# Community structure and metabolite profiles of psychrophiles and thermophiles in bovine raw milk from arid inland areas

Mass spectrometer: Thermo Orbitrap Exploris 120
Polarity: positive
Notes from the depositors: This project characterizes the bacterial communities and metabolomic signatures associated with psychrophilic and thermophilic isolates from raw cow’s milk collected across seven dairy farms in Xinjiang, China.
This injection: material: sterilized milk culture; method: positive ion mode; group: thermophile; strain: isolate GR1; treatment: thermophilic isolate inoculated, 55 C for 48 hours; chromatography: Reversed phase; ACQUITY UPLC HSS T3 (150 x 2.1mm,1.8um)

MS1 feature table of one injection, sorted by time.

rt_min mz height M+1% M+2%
5.82 124.0872 2.2e6 - -
5.82 335.2205 3.8e5 21 -
5.83 179.1071 3.6e6 11 -
5.84 111.0205 2.1e6 - -
5.86 453.1685 1.2e6 26 7
5.86 437.1944 2.2e7 26 4
5.86 415.2125 1.9e7 26 5
5.86 460.2705 9.4e6 28 5
5.86 432.2391 6.9e6 26 4
5.86 851.3995 2.5e6 53 18
5.86 124.0872 2.4e6 - -
5.86 846.4441 4.8e5 50 22
5.86 119.0857 4.7e5 13 -
5.86 281.1390 4.5e5 20 -
5.88 766.5239 4.4e5 41 -
5.88 330.3375 1.5e7 22 3
5.89 374.3638 9.4e5 21 -
5.90 256.2278 7.9e5 17 -
5.91 286.3112 1.9e6 21 2
5.91 346.3325 9.0e5 21 -
5.91 278.2099 4.3e5 22 -
5.92 323.1474 1.0e6 - -
5.95 376.3144 9.6e5 51 -
5.96 288.2542 2.2e6 15 2
5.96 242.2849 5.3e5 18 -
5.96 303.1348 5.0e5 20 -
5.98 437.1946 4.3e6 27 5
5.98 415.2127 3.6e6 26 4
5.98 851.3998 4.5e5 51 18
5.98 238.2172 6.3e5 18 -
5.98 314.3062 4.3e5 23 -
5.99 183.0809 5.8e5 14 -
5.99 493.2822 1.2e6 35 4
5.99 515.2642 7.7e5 31 -
6.00 344.3169 7.3e5 23 -
6.03 256.3006 1.4e6 19 -
6.03 392.2710 4.7e5 - -
6.04 376.3145 2.7e6 50 -
6.04 751.6209 7.5e5 49 13
6.05 124.0872 2.9e6 - -
6.06 332.3322 5.9e5 25 -
6.08 461.3851 5.2e5 30 -
6.09 270.3164 9.3e5 19 -
6.10 177.1279 1.6e6 13 -
6.11 195.1021 1.4e7 12 1
6.11 167.0708 4.5e6 10 -
6.11 478.3230 2.7e6 33 6
6.11 193.1229 8.9e5 15 -
6.18 838.4884 4.5e5 57 14
6.19 860.4703 6.6e5 58 15
6.19 223.0643 5.9e5 - -
6.19 297.0834 3.9e5 24 17
6.20 833.5193 4.9e5 - -
6.21 124.0872 4.1e6 - -
6.22 358.3690 2.2e7 25 3
6.22 440.4110 1.4e7 29 5
6.23 484.4373 8.7e5 36 -
6.23 402.3951 9.4e5 24 -
6.25 197.0966 2.8e6 14 -
6.25 374.3638 1.7e6 27 3
6.25 251.2012 1.6e6 18 -
6.25 269.2119 1.1e6 15 -
6.25 347.2200 4.0e5 22 -
6.26 314.3427 2.4e6 24 3
6.26 306.2436 1.6e6 21 -
6.29 197.1178 7.5e5 10 -
6.30 253.1806 3.7e6 17 -
6.30 356.3531 4.3e5 27 -
6.30 200.2014 2.1e6 15 -
6.31 342.3375 5.2e5 29 -
6.33 270.3162 1.3e6 26 -
6.33 540.4272 4.1e6 32 6
6.34 276.1601 1.5e6 19 -
6.34 291.1962 1.5e6 19 -
6.34 908.4705 3.4e6 64 19
6.34 886.4884 2.3e6 59 21
6.34 315.1963 1.1e6 25 -
6.36 338.3427 7.5e7 24 3
6.36 321.3160 8.2e5 23 -
6.37 327.0792 4.1e5 - -
6.37 459.3568 5.5e5 29 -
6.38 284.3319 1.0e7 22 -
6.38 398.3417 3.9e5 59 -
6.39 574.4927 5.6e5 - -
6.39 814.6895 5.4e5 - -
6.39 374.2675 5.2e5 26 -
6.39 338.3642 4.4e5 18 13
6.40 399.3597 1.4e6 27 -
6.40 334.2753 1.3e6 27 -
6.40 223.9890 8.1e5 - -
6.41 476.2993 3.1e6 33 6
6.41 279.2324 3.9e5 - -
6.42 573.4892 1.3e6 - -
6.42 409.2029 3.7e5 30 -
6.43 298.3476 7.4e6 23 3
6.45 110.0202 2.8e6 - -
6.45 813.6862 8.9e5 - -
6.45 312.3632 8.0e5 25 -
6.45 427.2394 7.3e5 - -
6.45 756.5554 5.4e5 - -
6.45 815.6991 4.1e5 - -
6.47 357.1704 4.6e5 27 -
6.47 561.2060 5.8e5 37 23
6.47 271.2276 5.2e5 18 -
6.47 389.2119 4.2e5 33 -
6.48 407.2227 1.5e7 29 5
6.48 425.2334 1.4e7 29 -
6.48 367.1913 4.7e6 27 -
6.48 365.1757 7.1e5 28 -
6.48 284.2956 2.4e7 20 2
6.48 575.5048 6.4e5 - -
6.48 339.2329 3.8e5 25 -
6.49 325.3222 4.7e5 25 -
6.49 408.4209 4.9e5 31 -
6.51 311.1652 4.1e5 - -
6.52 687.5027 4.7e5 - -
6.53 235.1699 7.0e6 16 1
6.53 204.1388 1.2e6 16 -
6.53 326.3790 9.2e5 25 -
6.54 110.0202 3.8e6 - -
6.54 468.4422 1.3e7 31 5
6.54 249.1856 3.3e6 16 -
6.54 599.5050 5.4e5 - -
6.54 295.2275 4.0e5 - -
6.55 512.4684 8.6e5 38 -
6.58 110.0202 4.1e6 - -
6.58 878.4038 1.0e6 48 11
6.59 316.2854 2.3e6 24 -
6.59 883.3590 1.1e6 45 17
6.59 489.3127 4.7e5 34 -
6.62 365.1370 4.4e6 23 -
6.63 163.0758 1.1e6 15 -
6.63 414.3591 8.8e5 27 -
6.63 343.1549 4.4e5 25 -
6.63 388.2131 3.8e5 - -
6.63 221.1542 5.7e5 19 -
6.65 368.4261 9.2e5 29 -
6.65 424.2213 8.9e5 - -
6.65 399.2519 4.2e5 23 -
6.66 396.4211 5.1e5 36 -
6.67 969.3967 3.3e6 48 16
6.67 423.2179 3.2e6 - -
6.67 964.4413 2.7e6 48 17
6.67 346.3114 2.4e6 27 -
6.67 992.4730 5.7e5 44 -
6.67 783.5750 4.0e5 - -
6.67 554.4436 6.2e5 45 -
6.67 817.5070 3.8e5 58 -
6.68 219.1749 1.2e6 22 -
6.69 568.4587 3.4e6 35 -
6.69 266.2486 6.8e5 15 -
6.69 457.2881 5.2e5 - -
6.70 410.4368 4.7e5 - -
6.71 310.3114 4.7e6 22 -
6.71 545.3275 1.8e6 - -
6.71 520.1409 6.3e5 - -
6.71 586.3237 5.7e5 - -
6.71 716.5227 5.7e5 - -
6.73 383.2052 2.9e7 19 3
6.73 361.2233 9.3e6 20 3
6.73 406.2812 3.0e6 21 -
6.73 378.2499 1.7e6 19 -
6.73 585.3203 1.5e6 - -
6.73 259.1548 1.2e6 14 -
6.73 546.3304 7.2e5 - -
6.73 743.4205 6.0e5 39 -
6.73 563.3385 5.3e5 - -
6.73 313.3668 5.2e5 - -
6.73 185.0813 5.0e5 - -
6.73 926.7105 4.7e5 58 24
6.73 423.3638 3.9e5 - -
6.73 521.1394 3.9e5 30 -
6.74 312.3634 2.1e6 - -
6.74 536.1668 6.3e6 47 31
6.74 519.1402 1.2e6 - -
6.74 521.1172 4.4e5 47 -
6.74 363.1967 3.8e5 45 -
6.75 374.2490 9.8e5 34 -
6.75 788.6171 6.9e5 - -
6.75 248.1483 6.3e5 - -
6.77 698.4843 8.1e5 - -
6.77 673.4807 6.9e5 - -
6.77 786.6017 6.4e5 - -
6.77 758.5702 4.0e5 - -
6.77 180.0385 8.5e5 19 -
6.77 279.1599 3.3e7 17 2
6.77 149.0237 2.7e7 9 1
6.77 208.0699 2.7e6 22 -
6.77 306.1195 2.4e6 42 -
6.77 688.4923 1.3e6 42 -
6.77 527.4585 8.5e5 43 -
6.77 318.0432 8.3e5 - -
6.77 326.6329 8.3e5 39 -
6.77 782.5714 7.2e5 - -
6.77 690.5082 6.8e5 50 -
6.77 675.4974 6.6e5 - -
6.77 297.2432 6.3e5 - -
6.77 854.7096 5.9e5 - -
6.77 718.5386 5.7e5 - -
6.77 346.1978 4.5e5 44 -
6.78 205.0865 1.4e7 14 -
6.78 714.5083 9.3e5 - -
6.78 551.5048 8.6e5 - -
6.78 672.4693 8.0e5 - -
6.78 359.0700 5.2e5 - -
6.78 152.0072 3.8e5 - -
6.78 261.9804 3.8e5 - -
6.78 692.5238 9.1e5 - -
6.78 549.3446 5.3e5 29 -
6.79 715.5118 5.0e5 - -
6.80 326.3790 1.5e6 25 -
6.80 578.5240 4.0e5 - -
6.81 562.3906 1.5e6 35 8
6.82 587.2078 1.1e6 74 -
6.82 262.2537 4.7e5 - -
6.83 340.3591 7.5e5 - -
6.83 235.1699 4.6e5 - -
6.84 214.2171 7.8e5 18 -
6.84 303.1815 3.8e5 - -
6.85 426.4683 8.0e5 33 -
6.86 113.9639 1.9e6 - -
6.86 324.3270 1.2e6 - -
6.86 425.3792 7.0e5 28 -
6.86 539.1656 6.7e5 - -
6.86 175.0159 4.6e5 - -
6.86 283.2639 4.2e5 - -
6.87 109.5218 4.7e5 - -
6.87 109.0226 8.4e5 - -
6.89 630.2262 2.5e6 68 -
6.91 226.1596 5.2e5 - -
6.91 272.2592 8.8e5 - -
6.92 100.5101 4.0e5 - -
6.93 228.2327 1.5e6 - -
6.96 284.2956 6.1e7 20 2
6.96 946.7438 1.1e6 64 21
6.96 396.4576 6.5e5 36 -
6.96 722.5059 4.9e5 35 -
6.96 535.3554 8.9e5 - -
6.96 678.4799 7.1e5 41 -
6.96 353.2477 5.3e5 - -
6.96 299.2591 4.2e5 - -
6.96 778.5639 4.0e5 - -
6.97 478.2237 3.1e6 32 5
6.98 634.4543 1.2e6 37 -
6.98 376.3221 1.2e6 31 -
6.98 110.5221 1.1e6 - -
6.98 454.4996 8.0e5 - -
6.98 368.3897 7.1e5 - -
6.98 639.4090 4.2e5 51 -
6.99 590.4281 1.4e6 39 -
6.99 595.3829 7.4e5 34 -
6.99 737.4406 4.2e5 - -
6.99 862.2328 3.9e5 - -
6.99 420.7312 1.0e6 27 -
6.99 781.9655 4.0e5 - -
7.00 561.1123 3.8e5 45 -
7.00 852.4063 6.4e5 - -
7.00 535.8572 6.1e5 - -
7.00 521.1186 4.6e5 - -
7.01 546.4013 1.4e6 38 -
7.01 507.3303 1.5e6 31 -
7.01 502.3750 1.4e6 30 -
7.01 324.2905 9.3e5 18 -
7.01 458.3491 9.2e5 33 -
7.01 551.3566 9.1e5 35 -
7.02 358.9810 2.0e6 12 62
7.02 312.3270 1.5e7 21 2
7.02 463.3044 1.5e6 24 -
7.02 419.2781 1.3e6 24 -
7.02 493.2029 8.6e5 - -
7.02 249.5935 7.8e5 26 -
7.02 375.2517 7.7e5 20 -
7.02 270.1068 6.8e5 23 -
7.02 414.3229 5.3e5 - -
7.02 129.0183 5.2e5 - -
7.03 425.2157 1.7e8 22 4
7.03 403.2337 5.2e7 21 4
7.03 329.1604 1.1e7 19 2
7.03 827.4418 8.3e6 43 10
7.03 448.2917 3.4e6 24 -
7.03 361.2231 2.6e6 22 -
7.03 273.0976 1.7e6 16 -
7.03 456.1693 1.6e6 24 -
7.03 430.1934 1.0e6 50 -
7.03 503.1584 9.0e5 38 -
7.03 654.6411 7.5e5 - -
7.03 185.0811 6.4e5 - -
7.03 466.2419 4.4e5 - -
7.03 259.1546 7.6e5 - -
7.03 217.0348 7.3e5 - -
7.03 213.0763 6.9e5 - -
7.03 157.0135 6.1e5 - -
7.03 441.1899 4.7e5 - -
7.03 269.1390 4.5e5 - -
7.05 383.0715 4.7e5 - -
7.05 336.3270 5.4e6 24 -
7.05 228.2327 8.4e5 - -
7.06 203.1799 1.0e6 - -
7.06 457.2819 6.0e5 - -
7.07 479.2635 1.6e6 34 -
7.07 909.4984 8.3e5 61 -
7.07 338.2052 3.9e5 - -
7.07 507.2729 2.0e7 35 7
7.07 485.2910 1.7e7 32 6
7.07 502.3178 1.6e7 32 6
7.07 530.3492 8.0e6 39 9
7.07 528.3334 2.8e6 39 -
7.07 295.1735 1.0e6 - -
7.07 337.2020 1.0e6 - -
7.07 991.5568 6.9e5 67 -
7.07 986.6022 5.0e5 71 -
7.08 290.6221 5.6e5 - -
7.08 308.2593 1.4e6 20 -
7.09 570.4224 4.1e5 41 -
7.10 298.3112 3.7e6 19 -
7.10 360.3272 9.9e5 33 -
7.10 399.2729 7.8e5 - -
7.10 482.3705 6.7e5 34 -
7.10 526.3965 6.6e5 - -
7.10 487.3249 6.3e5 35 -
7.10 443.2993 9.0e5 24 -
7.10 438.3440 5.6e5 - -
7.11 200.2014 6.5e5 - -
7.11 411.3634 5.3e5 - -
7.15 850.4243 6.7e5 - -
7.15 582.4744 6.3e5 34 -
7.16 585.3202 9.8e5 - -
7.16 688.5238 9.6e5 44 -
7.16 649.4509 1.1e6 34 -
7.16 545.3270 8.2e5 43 -
7.16 693.4802 4.4e5 - -
7.18 606.4282 5.2e5 31 -
7.19 368.4262 4.1e5 - -
7.19 600.4699 2.4e6 39 9
7.19 644.4961 2.0e6 34 -
7.19 862.2323 3.8e5 - -
7.20 310.3114 5.5e6 20 -
7.20 605.4253 1.3e6 - -
7.21 848.8015 5.1e5 - -
7.21 199.1698 6.9e5 - -
7.22 111.1171 4.9e5 - -
7.22 556.4434 3.1e6 32 -
7.22 561.3993 1.5e6 - -
7.22 678.5320 5.4e5 42 -
7.23 513.4204 9.5e5 19 -
7.23 732.5481 5.1e5 - -
7.23 859.6180 4.6e5 - -
7.23 337.3305 4.5e5 - -
7.23 480.3120 4.2e5 - -
7.24 280.2642 1.2e7 21 2
7.24 263.2376 1.2e6 19 -
7.25 340.3947 4.1e6 27 -
7.25 344.3168 1.0e6 26 -
7.25 688.5240 1.0e6 - -
7.25 693.4799 4.8e5 - -
7.25 861.8319 4.0e5 - -
7.26 463.1317 2.8e6 42 26
7.26 445.1211 2.0e6 39 27
7.26 371.1022 1.3e6 30 17
7.26 297.0832 9.6e5 25 -
7.26 853.0050 5.1e5 - -
7.26 781.9658 4.3e5 - -
7.26 251.0474 3.8e5 - -
7.26 485.1137 4.0e6 36 23
7.26 480.1582 1.0e6 39 22
7.26 223.0641 9.0e5 - -
7.26 167.0558 4.2e5 - -
7.27 562.3901 4.8e6 35 9
7.27 304.2643 5.0e5 - -
7.28 322.2748 2.1e6 24 -
7.28 561.3751 6.0e5 - -
7.29 319.2126 5.1e5 - -
7.30 560.3748 1.7e6 - -
7.31 628.1965 5.7e6 52 42
7.31 633.1518 2.7e6 57 40
7.31 593.1595 6.2e5 - -
7.31 850.6254 9.6e5 - -
7.32 427.3216 3.9e5 - -
7.33 512.4171 2.8e6 - -
7.33 517.3726 2.0e6 28 -
7.33 228.2328 7.2e5 - -
7.33 473.3462 2.7e6 29 -
7.33 468.3908 2.7e6 26 -
7.33 355.4139 8.8e5 - -
7.33 852.8074 6.5e5 - -
7.33 647.3430 6.2e5 - -
7.33 972.6975 5.5e5 - -
7.33 781.5644 4.4e5 - -
7.35 429.3198 4.0e6 21 -
7.35 385.2936 3.9e6 24 -
7.35 341.2672 3.6e6 20 -
7.35 424.3646 2.1e6 27 -
7.35 380.3383 1.6e6 24 -
7.35 319.2852 1.3e6 23 -
7.35 363.3116 1.2e6 24 -
7.35 413.2886 1.2e6 - -
7.35 336.3119 9.2e5 29 -
7.35 844.0138 4.4e5 - -
7.35 407.3371 3.7e5 - -
7.36 300.2906 4.7e5 - -
